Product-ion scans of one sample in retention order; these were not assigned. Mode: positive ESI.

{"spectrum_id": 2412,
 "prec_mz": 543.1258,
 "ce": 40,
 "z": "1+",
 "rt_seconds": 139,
 "peakList": [[50.9017, 4], [110.0487, 4], [216.0065, 9], [216.0318, 32], [247.8530, 4], [267.3164, 4], [300.9723, 9], [381.0768, 13], [543.1317, 100]]}

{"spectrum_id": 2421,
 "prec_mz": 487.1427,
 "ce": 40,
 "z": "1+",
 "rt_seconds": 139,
 "peakList": [[98.9689, 3], [222.2573, 3], [236.0013, 3], [269.0726, 3], [300.9694, 5], [335.4173, 3], [379.1606, 3], [423.8055, 3], [450.5485, 3], [487.1422, 100]]}

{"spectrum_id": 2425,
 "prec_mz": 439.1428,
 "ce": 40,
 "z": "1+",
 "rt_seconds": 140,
 "peakList": [[132.9585, 6], [208.8828, 6], [215.7803, 46], [264.8719, 6], [272.7313, 5], [277.0883, 18], [300.9680, 14], [302.8983, 5], [439.1417, 100]]}

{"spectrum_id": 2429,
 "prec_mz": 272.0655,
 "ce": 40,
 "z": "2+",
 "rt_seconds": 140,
 "peakList": [[57.0342, 17], [73.0290, 24], [85.0288, 19], [97.0286, 17], [98.9757, 24], [127.0389, 15], [146.0231, 25], [158.9961, 21], [170.9966, 22], [182.0337, 60], [191.0388, 93], [200.0442, 37], [201.0066, 16], [216.8938, 16], [219.0179, 19], [261.0282, 17], [263.0598, 22], [272.0651, 100]]}

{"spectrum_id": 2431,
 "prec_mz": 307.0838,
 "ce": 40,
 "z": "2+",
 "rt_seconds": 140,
 "peakList": [[58.9958, 7], [76.0222, 78], [76.0400, 18], [84.0450, 100], [116.0169, 24], [130.0500, 75], [131.0443, 7], [142.0325, 11], [144.0117, 14], [162.0220, 52], [177.0332, 15], [179.0486, 86], [215.1785, 16], [231.0437, 18], [233.0595, 26], [235.0202, 7], [275.5673, 7], [355.0744, 15]]}

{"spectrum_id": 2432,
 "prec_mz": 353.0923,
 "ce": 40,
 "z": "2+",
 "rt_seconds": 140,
 "peakList": [[62.3793, 12], [73.0290, 13], [97.0287, 13], [98.9755, 12], [146.0228, 12], [158.9973, 15], [182.0345, 28], [191.0399, 34], [200.0464, 13], [201.0072, 14], [216.4649, 77], [218.8678, 15], [261.0263, 12], [263.0613, 25], [272.0652, 100], [272.5661, 20], [300.9468, 15], [353.0923, 89]]}

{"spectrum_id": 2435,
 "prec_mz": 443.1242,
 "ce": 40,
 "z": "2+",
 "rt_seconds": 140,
 "peakList": [[170.9961, 11], [174.9687, 11], [182.0335, 24], [191.0382, 26], [198.9696, 13], [210.9686, 10], [217.6414, 30], [219.0180, 11], [234.9895, 10], [261.0290, 10], [272.0652, 100], [272.5666, 12], [277.0010, 60], [281.0705, 18], [307.0107, 15], [362.0966, 33], [362.5995, 14], [443.1244, 23]]}

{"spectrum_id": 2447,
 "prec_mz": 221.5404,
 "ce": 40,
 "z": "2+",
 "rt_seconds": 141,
 "peakList": [[55.9352, 4], [58.0659, 100], [72.9379, 5], [74.0607, 5], [90.9483, 5], [104.1074, 11], [105.9355, 3], [130.0652, 8], [132.0445, 4], [148.0754, 7], [157.0763, 4], [158.0602, 15], [160.0758, 6], [161.9609, 4], [163.9779, 3], [175.0869, 23], [175.9771, 4], [215.5996, 8]]}

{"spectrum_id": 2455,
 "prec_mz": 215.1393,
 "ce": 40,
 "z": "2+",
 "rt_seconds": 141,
 "peakList": [[55.9350, 16], [72.0815, 100], [72.9376, 11], [74.0968, 11], [86.0607, 10], [113.0343, 17], [130.9819, 25], [158.9765, 32], [168.9250, 14], [170.0300, 9], [182.9415, 9], [185.9016, 9], [186.9353, 15], [196.9207, 19], [203.9120, 9], [215.1396, 38], [217.7950, 27], [300.9680, 9]]}

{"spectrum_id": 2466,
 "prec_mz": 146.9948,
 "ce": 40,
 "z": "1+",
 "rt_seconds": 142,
 "peakList": [[53.9399, 44], [64.9088, 47], [90.9482, 63], [91.0548, 56], [91.8685, 50], [103.9400, 55], [119.0497, 100]]}

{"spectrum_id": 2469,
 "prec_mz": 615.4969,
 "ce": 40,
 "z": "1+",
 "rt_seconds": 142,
 "peakList": [[217.1071, 84], [300.9647, 18], [615.4922, 100]]}

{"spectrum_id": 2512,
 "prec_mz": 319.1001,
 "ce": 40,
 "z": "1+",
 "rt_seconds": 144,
 "peakList": [[51.9406, 6], [72.9378, 8], [183.8536, 6], [208.8826, 7], [218.8684, 14], [240.9782, 6], [300.9543, 32], [304.8883, 10], [319.1003, 100]]}

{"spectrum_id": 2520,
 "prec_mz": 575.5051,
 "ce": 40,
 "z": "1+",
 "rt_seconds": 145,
 "peakList": [[57.0707, 16], [67.0549, 25], [71.0863, 16], [81.0706, 25], [95.0863, 35], [98.9477, 13], [151.9441, 14], [226.7410, 13], [300.9436, 19], [300.9774, 27], [411.9263, 14], [575.5029, 100]]}

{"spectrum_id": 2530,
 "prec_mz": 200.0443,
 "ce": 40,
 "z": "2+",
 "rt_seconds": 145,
 "peakList": [[55.9351, 13], [85.0290, 7], [95.0496, 8], [96.0529, 16], [98.9758, 8], [110.9756, 8], [124.0478, 14], [140.0468, 30], [141.0501, 100], [156.0736, 32], [158.0176, 7], [158.9748, 11], [160.0134, 9], [164.1077, 7], [183.9120, 33], [201.9231, 19], [213.8387, 33], [300.9537, 8]]}

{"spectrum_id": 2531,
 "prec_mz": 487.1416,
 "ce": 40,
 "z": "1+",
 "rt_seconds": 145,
 "peakList": [[111.1080, 5], [162.1204, 4], [215.7845, 10], [215.8095, 37], [300.9600, 13], [347.0948, 5], [487.1399, 100]]}

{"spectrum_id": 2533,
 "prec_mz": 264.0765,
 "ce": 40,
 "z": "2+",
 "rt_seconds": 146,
 "peakList": [[55.9351, 10], [69.0340, 9], [72.9377, 18], [85.0288, 19], [90.9479, 12], [122.0714, 100], [144.0478, 30], [155.0190, 10], [183.0502, 12], [185.0292, 10], [191.8804, 9], [191.9719, 14], [208.8837, 20], [209.8881, 9], [216.0542, 45], [226.8932, 12], [245.0520, 21], [300.9831, 10]]}

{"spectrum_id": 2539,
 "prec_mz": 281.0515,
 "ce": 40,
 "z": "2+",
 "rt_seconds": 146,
 "peakList": [[69.0340, 10], [69.0705, 10], [85.0289, 21], [127.0387, 14], [145.0494, 12], [179.8810, 10], [180.8878, 32], [190.8727, 31], [197.8918, 17], [208.8829, 100], [220.4152, 18], [226.8934, 85], [236.8780, 61], [238.9861, 15], [253.8811, 21], [254.8884, 58], [266.8900, 18], [279.0012, 20]]}

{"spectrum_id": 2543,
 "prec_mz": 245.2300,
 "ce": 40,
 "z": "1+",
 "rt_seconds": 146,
 "peakList": [[55.9351, 10], [59.0317, 4], [70.0293, 4], [84.0447, 3], [91.0575, 3], [93.0369, 3], [113.0348, 100], [133.0492, 3], [183.9122, 24], [185.9279, 3], [201.9226, 9], [203.9385, 4], [213.9232, 8], [215.0503, 13], [217.9545, 3], [227.9381, 12], [231.9687, 3], [245.2274, 11]]}

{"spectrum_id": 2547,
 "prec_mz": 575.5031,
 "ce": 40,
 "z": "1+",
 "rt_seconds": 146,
 "peakList": [[67.0548, 37], [71.0862, 21], [81.0705, 33], [95.0860, 31], [152.8966, 15], [161.8570, 16], [226.2459, 16], [300.9450, 38], [300.9838, 19], [318.7913, 17], [506.3576, 16], [553.8577, 18], [575.5045, 100]]}

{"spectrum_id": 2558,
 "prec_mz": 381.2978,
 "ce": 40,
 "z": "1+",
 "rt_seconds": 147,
 "peakList": [[110.0150, 20], [166.0704, 23], [214.7729, 33], [214.8067, 100], [214.8462, 30], [227.2257, 20], [258.1797, 20], [300.9462, 22], [381.2996, 97]]}

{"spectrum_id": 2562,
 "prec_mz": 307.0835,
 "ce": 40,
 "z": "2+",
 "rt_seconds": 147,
 "peakList": [[76.0221, 18], [76.0399, 18], [84.0449, 100], [130.0499, 89], [131.0452, 9], [162.0220, 15], [177.0329, 22], [179.0485, 24], [185.0384, 7], [231.0435, 26], [233.0601, 6], [235.0203, 11], [243.0433, 8], [257.0768, 7], [275.5666, 12], [298.5699, 10], [307.0822, 9], [355.0740, 25]]}

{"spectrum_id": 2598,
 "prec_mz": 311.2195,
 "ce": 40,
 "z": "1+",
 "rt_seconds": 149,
 "peakList": [[55.9351, 5], [198.7668, 5], [208.8834, 6], [217.8362, 33], [220.8682, 7], [297.9444, 6], [300.9490, 7], [311.2196, 100]]}

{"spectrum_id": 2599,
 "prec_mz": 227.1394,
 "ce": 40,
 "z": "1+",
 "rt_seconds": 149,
 "peakList": [[55.9351, 41], [84.0814, 34], [130.9818, 9], [144.9976, 10], [167.0697, 7], [168.9252, 10], [169.9333, 7], [183.9123, 100], [185.0290, 7], [185.9286, 9], [196.9205, 6], [201.9229, 55], [203.9392, 12], [209.9283, 7], [213.9225, 14], [217.1821, 6], [219.9338, 16], [227.1402, 18]]}

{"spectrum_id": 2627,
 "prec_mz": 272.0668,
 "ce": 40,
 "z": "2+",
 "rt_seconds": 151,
 "peakList": [[57.0341, 14], [73.0291, 21], [85.0287, 18], [97.0289, 18], [98.9759, 20], [146.0231, 22], [158.9968, 22], [161.0280, 14], [170.9965, 22], [176.0225, 16], [182.0336, 49], [191.0390, 100], [200.0443, 37], [219.0178, 21], [219.1880, 15], [261.0276, 18], [263.0601, 23], [272.0651, 96]]}

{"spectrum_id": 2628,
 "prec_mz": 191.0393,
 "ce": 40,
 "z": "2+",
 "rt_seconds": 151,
 "peakList": [[70.9585, 22], [72.9378, 24], [90.9482, 26], [105.9352, 26], [114.9844, 52], [130.9791, 88], [132.9948, 22], [144.9585, 18], [145.9665, 40], [148.0757, 100], [148.9896, 33], [149.9611, 28], [158.9741, 30], [162.9691, 20], [163.0582, 21], [163.9768, 31], [176.9846, 38], [177.9564, 66]]}

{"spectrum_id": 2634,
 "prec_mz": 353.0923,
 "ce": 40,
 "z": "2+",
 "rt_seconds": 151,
 "peakList": [[60.6447, 11], [62.3874, 16], [68.4426, 11], [85.0289, 29], [170.9971, 17], [182.0343, 25], [191.0390, 29], [208.8852, 14], [215.7680, 33], [215.7936, 98], [261.0273, 12], [263.0594, 28], [272.0644, 87], [272.5671, 16], [292.6859, 12], [300.9483, 36], [300.9869, 21], [353.0917, 100]]}

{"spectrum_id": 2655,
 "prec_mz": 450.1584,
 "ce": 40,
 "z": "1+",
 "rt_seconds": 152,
 "peakList": [[51.9406, 7], [52.8998, 8], [57.0566, 7], [64.0268, 9], [183.0106, 8], [300.9497, 10], [312.3780, 9], [395.6584, 9], [450.1598, 100]]}

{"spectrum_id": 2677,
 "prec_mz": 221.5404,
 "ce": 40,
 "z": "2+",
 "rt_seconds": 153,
 "peakList": [[55.9352, 5], [58.0659, 100], [71.9298, 3], [72.9378, 5], [74.0607, 4], [90.9481, 7], [104.1074, 10], [130.0654, 6], [132.0444, 4], [148.0756, 7], [157.0766, 3], [158.0602, 10], [160.0758, 6], [161.9608, 3], [174.9921, 3], [175.0870, 17], [175.9769, 5], [215.4110, 8]]}

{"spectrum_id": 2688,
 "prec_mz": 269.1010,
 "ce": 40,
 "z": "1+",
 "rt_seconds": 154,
 "peakList": [[136.0618, 100], [137.0664, 82], [255.8811, 2]]}

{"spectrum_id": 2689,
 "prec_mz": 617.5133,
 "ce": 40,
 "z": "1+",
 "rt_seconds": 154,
 "peakList": [[81.0706, 17], [95.0861, 29], [216.2587, 27], [264.2030, 15], [300.9450, 22], [300.9794, 17], [416.3330, 14], [617.5114, 100]]}

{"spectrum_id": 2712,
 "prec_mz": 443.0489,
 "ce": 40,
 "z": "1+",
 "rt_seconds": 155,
 "peakList": [[53.9849, 13], [85.0292, 21], [132.9580, 25], [182.0347, 22], [186.9694, 16], [191.0395, 23], [198.9691, 27], [214.1488, 67], [214.1902, 64], [234.9898, 20], [272.0652, 100], [277.0012, 69], [281.0704, 18], [299.9006, 17], [300.9633, 34], [307.0114, 17], [362.0983, 32]]}

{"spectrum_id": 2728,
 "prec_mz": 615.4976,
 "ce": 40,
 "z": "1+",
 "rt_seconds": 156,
 "peakList": [[186.8124, 10], [189.8876, 11], [216.2589, 28], [300.9629, 26], [422.4206, 15], [615.4973, 100]]}

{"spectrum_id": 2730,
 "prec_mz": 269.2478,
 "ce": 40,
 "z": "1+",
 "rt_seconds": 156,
 "peakList": [[136.0617, 100], [137.0664, 77]]}

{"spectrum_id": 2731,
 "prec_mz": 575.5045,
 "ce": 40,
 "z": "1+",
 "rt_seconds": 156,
 "peakList": [[57.0706, 18], [67.0550, 27], [71.0862, 16], [81.0705, 31], [95.0860, 20], [96.0896, 13], [135.0640, 13], [300.9543, 23], [366.2067, 12], [575.5000, 100]]}

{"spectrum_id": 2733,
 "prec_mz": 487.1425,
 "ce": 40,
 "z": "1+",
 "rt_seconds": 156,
 "peakList": [[270.0888, 9], [300.9585, 28], [325.8319, 9], [487.1403, 100]]}

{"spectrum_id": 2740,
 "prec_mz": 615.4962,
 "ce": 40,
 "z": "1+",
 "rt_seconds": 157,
 "peakList": [[71.0483, 9], [79.0019, 10], [81.0704, 13], [93.9938, 10], [157.9399, 10], [215.8445, 98], [220.2778, 11], [300.9461, 15], [300.9779, 15], [393.8478, 12], [512.2767, 11], [615.4940, 100]]}

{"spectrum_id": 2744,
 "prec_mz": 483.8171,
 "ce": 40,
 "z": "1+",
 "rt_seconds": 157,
 "peakList": [[102.9667, 11], [105.0713, 12], [130.0504, 19], [131.0449, 26], [162.0228, 16], [177.0332, 41], [178.1532, 16], [231.0436, 34], [235.0218, 19], [243.0450, 13], [300.9634, 40], [355.0738, 100], [474.5032, 13], [483.8191, 27]]}

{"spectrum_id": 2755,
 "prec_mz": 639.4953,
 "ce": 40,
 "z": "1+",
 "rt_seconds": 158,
 "peakList": [[54.8994, 14], [68.0935, 15], [123.9774, 15], [300.9531, 30], [300.9856, 15], [377.4330, 16], [421.9504, 20], [610.2669, 19], [639.4915, 100]]}

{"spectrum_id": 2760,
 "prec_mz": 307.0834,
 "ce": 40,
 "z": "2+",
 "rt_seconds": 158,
 "peakList": [[76.0222, 32], [76.0400, 18], [84.0449, 100], [116.0169, 10], [130.0500, 93], [131.0454, 10], [162.0221, 24], [177.0332, 19], [179.0486, 43], [185.0390, 8], [217.6932, 11], [231.0433, 29], [233.0604, 10], [235.0207, 11], [257.0776, 7], [275.5671, 11], [298.5708, 8], [355.0737, 21]]}

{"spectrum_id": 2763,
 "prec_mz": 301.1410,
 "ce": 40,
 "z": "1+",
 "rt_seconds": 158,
 "peakList": [[68.0760, 4], [70.0657, 5], [220.1852, 22], [230.2770, 4], [244.9256, 6], [244.9545, 5], [254.9067, 8], [258.0528, 6], [272.9178, 10], [273.0284, 7], [286.0473, 7], [287.8297, 6], [291.0385, 7], [301.1412, 100]]}

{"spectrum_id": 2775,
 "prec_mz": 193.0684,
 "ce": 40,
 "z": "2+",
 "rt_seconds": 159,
 "peakList": [[56.0504, 14], [74.9534, 18], [84.9602, 22], [90.9481, 32], [102.9692, 14], [118.9428, 41], [132.9794, 100], [136.0618, 63], [136.9534, 36], [146.9667, 22], [150.9899, 31], [156.9812, 13], [164.9858, 33], [170.0653, 20], [174.9915, 38], [175.9763, 18], [178.9574, 35], [217.2396, 20]]}

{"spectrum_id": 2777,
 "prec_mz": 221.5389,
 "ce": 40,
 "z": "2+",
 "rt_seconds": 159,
 "peakList": [[55.9351, 5], [58.0658, 100], [71.9299, 3], [72.9377, 5], [74.0606, 5], [90.9480, 6], [104.1073, 13], [105.9350, 4], [111.0806, 3], [130.0653, 7], [132.0448, 5], [148.0758, 8], [158.0601, 12], [160.0752, 5], [174.9912, 5], [175.0868, 20], [175.9771, 5], [216.4319, 6]]}

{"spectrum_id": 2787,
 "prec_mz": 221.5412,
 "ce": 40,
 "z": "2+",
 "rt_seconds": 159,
 "peakList": [[55.9352, 6], [58.0659, 100], [72.9379, 6], [74.0607, 5], [90.9482, 5], [104.1074, 11], [105.9351, 3], [130.0653, 7], [132.0448, 4], [148.0756, 6], [158.0603, 11], [160.0759, 6], [161.9613, 3], [174.9915, 4], [175.0870, 19], [175.9776, 4], [176.0901, 3], [217.2525, 4]]}

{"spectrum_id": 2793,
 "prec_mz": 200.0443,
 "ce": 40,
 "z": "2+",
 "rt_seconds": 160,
 "peakList": [[55.9351, 14], [74.0971, 7], [95.0496, 7], [96.0529, 17], [124.0477, 17], [140.0468, 33], [141.0501, 100], [156.0737, 32], [158.0175, 6], [158.9751, 12], [159.0136, 7], [160.0147, 7], [168.9260, 6], [182.0542, 7], [183.9123, 38], [201.9228, 20], [216.3810, 11], [219.9339, 8]]}

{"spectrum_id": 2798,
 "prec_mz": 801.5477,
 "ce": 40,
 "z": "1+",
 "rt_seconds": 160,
 "peakList": [[96.8992, 7], [214.0858, 100], [287.2239, 7], [300.9596, 27], [344.7050, 7], [435.3334, 6], [676.1674, 7], [769.7387, 8], [801.5403, 22]]}

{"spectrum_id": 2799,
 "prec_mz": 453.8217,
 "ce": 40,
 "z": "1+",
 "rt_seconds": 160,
 "peakList": [[141.9472, 55], [300.9711, 100], [439.8439, 68]]}

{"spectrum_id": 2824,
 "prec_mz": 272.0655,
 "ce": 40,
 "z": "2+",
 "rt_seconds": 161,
 "peakList": [[73.0292, 22], [85.0290, 21], [97.0287, 19], [98.9760, 20], [146.0232, 17], [158.0129, 16], [158.9969, 18], [170.9974, 18], [176.0231, 41], [182.0336, 46], [191.0388, 100], [200.0449, 43], [203.8837, 27], [216.4994, 25], [216.5262, 18], [216.8912, 25], [243.9894, 25], [272.0649, 100]]}

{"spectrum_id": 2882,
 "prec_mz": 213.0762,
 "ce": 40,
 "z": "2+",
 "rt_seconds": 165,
 "peakList": [[55.9351, 28], [88.0762, 8], [109.0654, 14], [130.9821, 15], [139.0388, 11], [154.0625, 77], [168.9253, 8], [168.9747, 10], [171.0132, 8], [172.9924, 13], [181.0498, 100], [183.9124, 53], [185.9281, 8], [194.9415, 8], [201.9230, 20], [203.9387, 16], [213.0747, 25], [216.4613, 31]]}

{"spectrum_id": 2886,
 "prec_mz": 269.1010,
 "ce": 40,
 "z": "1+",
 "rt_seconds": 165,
 "peakList": [[110.0716, 3], [136.0617, 100], [137.0665, 75]]}

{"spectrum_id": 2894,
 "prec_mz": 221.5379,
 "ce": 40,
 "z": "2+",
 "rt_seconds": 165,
 "peakList": [[55.9352, 4], [58.0659, 100], [72.9377, 4], [74.0606, 4], [90.9482, 5], [104.1073, 12], [105.9348, 4], [130.0651, 9], [132.0444, 5], [148.0763, 7], [157.0766, 5], [158.0603, 16], [160.0759, 7], [174.9917, 5], [175.0869, 29], [175.9763, 4], [176.0900, 3], [215.7823, 7]]}

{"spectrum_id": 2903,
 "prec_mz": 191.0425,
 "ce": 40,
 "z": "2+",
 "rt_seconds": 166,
 "peakList": [[70.9585, 17], [72.9377, 17], [90.9481, 23], [102.9482, 15], [105.9351, 22], [114.9843, 37], [130.9790, 72], [132.9947, 19], [144.9584, 22], [145.9666, 38], [148.0756, 100], [148.9896, 27], [149.9613, 27], [158.9740, 24], [162.9689, 19], [163.9770, 29], [176.9844, 38], [177.9564, 61]]}

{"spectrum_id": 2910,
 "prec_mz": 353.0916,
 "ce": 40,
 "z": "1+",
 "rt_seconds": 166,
 "peakList": [[57.0346, 29], [68.0012, 22], [73.0292, 26], [98.9758, 32], [182.0350, 44], [215.1433, 47], [215.1840, 100], [224.2500, 22], [272.0655, 58], [300.9648, 47], [353.0910, 62]]}

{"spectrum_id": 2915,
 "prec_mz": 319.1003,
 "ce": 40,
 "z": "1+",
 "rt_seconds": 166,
 "peakList": [[55.9350, 5], [56.9919, 4], [172.0969, 5], [174.9912, 7], [191.0476, 5], [218.8680, 10], [220.1852, 20], [221.0193, 11], [300.9631, 6], [304.8964, 6], [319.0988, 100]]}

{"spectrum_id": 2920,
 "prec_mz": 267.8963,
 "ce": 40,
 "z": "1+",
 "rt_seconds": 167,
 "peakList": [[136.0614, 100]]}

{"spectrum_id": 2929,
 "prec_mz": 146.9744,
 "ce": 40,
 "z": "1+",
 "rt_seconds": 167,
 "peakList": [[56.9428, 10], [64.0553, 8], [66.9498, 8], [66.9546, 6], [79.0942, 8], [91.0547, 28], [103.9395, 8], [119.0492, 100], [138.0609, 8]]}

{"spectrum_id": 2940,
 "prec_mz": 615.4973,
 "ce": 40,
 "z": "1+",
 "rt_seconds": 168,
 "peakList": [[199.0757, 11], [300.9479, 20], [300.9798, 18], [398.1964, 11], [615.4943, 100]]}

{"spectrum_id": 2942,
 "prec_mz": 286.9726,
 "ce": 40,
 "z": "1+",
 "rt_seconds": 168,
 "peakList": [[55.9353, 24], [69.0710, 12], [72.9375, 11], [81.0341, 16], [95.0986, 12], [99.9487, 11], [127.9792, 12], [153.0197, 16], [155.9741, 15], [161.0612, 10], [217.1609, 100], [244.9219, 14], [254.9072, 25], [259.9854, 24], [272.9175, 25]]}

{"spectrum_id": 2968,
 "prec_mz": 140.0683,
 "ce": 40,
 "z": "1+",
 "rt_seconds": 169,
 "peakList": [[52.8834, 43], [58.1082, 44], [62.3739, 92], [63.5634, 43], [69.8344, 42], [73.4846, 45], [80.0965, 51], [80.7022, 50], [83.3793, 45], [100.3052, 47], [125.0234, 100], [130.9814, 50]]}

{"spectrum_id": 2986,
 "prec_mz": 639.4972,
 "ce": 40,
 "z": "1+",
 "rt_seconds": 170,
 "peakList": [[197.0161, 14], [216.1772, 58], [216.2034, 82], [217.8246, 15], [239.9493, 16], [242.0634, 14], [300.9499, 29], [300.9865, 30], [639.4977, 100]]}

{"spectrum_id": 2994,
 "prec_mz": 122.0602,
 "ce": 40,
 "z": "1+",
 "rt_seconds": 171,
 "peakList": [[55.9351, 99], [71.9298, 47], [72.9375, 64], [95.0494, 100]]}

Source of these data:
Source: Triticum aestivum
Instrument: Thermo Q Exactive HF-X Orbitrap
Strain: Zhengmai 7698
Method: positive polarity, C18
Extract: 80% methanol
Material: grain
Sample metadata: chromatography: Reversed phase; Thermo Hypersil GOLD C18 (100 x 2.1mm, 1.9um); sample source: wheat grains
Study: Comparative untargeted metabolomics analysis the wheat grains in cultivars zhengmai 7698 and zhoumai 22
